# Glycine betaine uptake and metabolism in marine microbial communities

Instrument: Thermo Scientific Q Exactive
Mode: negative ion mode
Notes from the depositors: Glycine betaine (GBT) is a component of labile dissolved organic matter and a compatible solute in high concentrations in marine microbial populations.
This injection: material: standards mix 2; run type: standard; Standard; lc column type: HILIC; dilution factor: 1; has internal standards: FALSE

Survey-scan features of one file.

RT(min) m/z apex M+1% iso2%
1.78 190.0729 2.0e5 - -
1.78 116.0244 1.9e5 - -
1.78 216.0888 1.8e5 - -
1.78 174.0779 1.7e5 - -
1.78 98.0348 1.3e5 - -
1.78 157.0115 1.2e5 - -
1.78 96.0080 1.2e5 - -
1.80 221.1543 1.9e5 - -
1.82 245.9358 3.3e5 - -
1.82 236.1053 1.9e5 - -
1.82 165.9783 1.9e5 - -
1.83 199.1698 7.7e5 15 -
1.83 201.1492 2.3e5 - -
1.85 61.0071 1.3e5 - -
1.85 87.0076 9.3e4 - -
1.86 377.2182 9.4e4 - -
1.88 187.1334 4.8e5 - -
1.88 253.1447 4.2e5 - -
1.88 399.0843 3.3e5 - -
1.88 185.1541 3.2e5 - -
1.88 325.1845 1.5e5 - -
1.88 401.0882 1.0e5 - -
1.89 60.8695 5.9e5 - -
1.89 209.1543 2.2e5 - -
1.91 60.9567 2.8e5 - -
1.91 229.1443 2.3e5 - -
1.93 173.1176 8.4e5 - -
1.93 61.0168 7.2e5 - -
1.93 115.0390 9.9e4 - -
1.94 221.0817 2.0e5 - -
1.96 136.0506 9.7e5 - -
1.96 163.0617 8.5e5 - -
1.96 147.0667 8.1e5 - -
1.96 68.0130 7.8e5 - -
1.96 111.0553 7.7e5 - -
1.96 148.0507 7.6e5 - -
1.96 131.0353 7.5e5 - -
1.96 123.0553 7.4e5 - -
1.96 82.0286 6.6e5 - -
1.96 110.0348 6.5e5 - -
1.96 124.0506 6.2e5 - -
1.96 134.0347 6.2e5 - -
1.96 122.0349 6.0e5 - -
1.96 81.0446 5.9e5 - -
1.96 138.0663 5.9e5 - -
1.96 162.0665 5.4e5 - -
1.96 65.9973 5.1e5 - -
1.96 173.0825 4.7e5 - -
1.96 144.0558 4.6e5 - -
1.96 175.0619 4.0e5 - -
1.96 99.0189 3.8e5 - -
1.96 95.0239 3.8e5 - -
1.96 96.0556 3.8e5 - -
1.96 134.0714 3.7e5 - -
1.96 61.0270 3.5e5 - -
1.96 121.0397 3.2e5 - -
1.96 97.0396 3.1e5 - -
1.96 135.0666 3.0e5 - -
1.96 108.0555 3.0e5 - -
1.96 225.0892 2.9e5 - -
1.96 149.0460 2.7e5 - -
1.96 239.0595 2.5e5 - -
1.96 160.0621 2.2e5 - -
1.96 200.0938 2.0e5 - -
1.96 137.0348 1.9e5 - -
1.96 74.0235 1.8e5 - -
1.96 61.0096 1.6e5 - -
1.97 121.0509 7.9e5 - -
1.97 133.0509 7.7e5 - -
1.97 171.0668 7.6e5 - -
1.97 130.0400 7.4e5 - -
1.97 159.0668 7.3e5 - -
1.97 105.0447 7.0e5 - -
1.97 186.0780 6.8e5 - -
1.97 261.1346 6.8e5 - -
1.97 150.0664 6.7e5 - -
1.97 118.0400 5.9e5 - -
1.97 146.0715 3.8e5 - -
1.97 177.0775 3.7e5 - -
1.97 108.0192 3.6e5 - -
1.97 172.0622 3.3e5 - -
1.97 198.0781 2.6e5 - -
1.97 185.0826 2.2e5 - -
1.97 125.0346 2.0e5 - -
1.97 119.0604 1.9e5 - -
1.97 133.0397 1.6e5 - -
1.97 204.0889 1.6e5 - -
1.97 211.1337 1.5e5 - -
1.97 165.0774 1.5e5 - -
1.97 190.0730 1.4e5 - -
1.97 89.0133 1.2e5 - -
1.99 416.1770 5.3e5 33 -
1.99 231.9743 4.1e5 - -
1.99 141.0005 1.5e5 - -
1.99 155.1069 1.2e5 - -
1.99 102.0549 1.2e5 - -
1.99 228.9317 9.4e4 - -
2.00 283.6373 1.4e5 - -
2.00 213.1492 1.2e5 - -
2.02 159.1018 5.1e5 - -
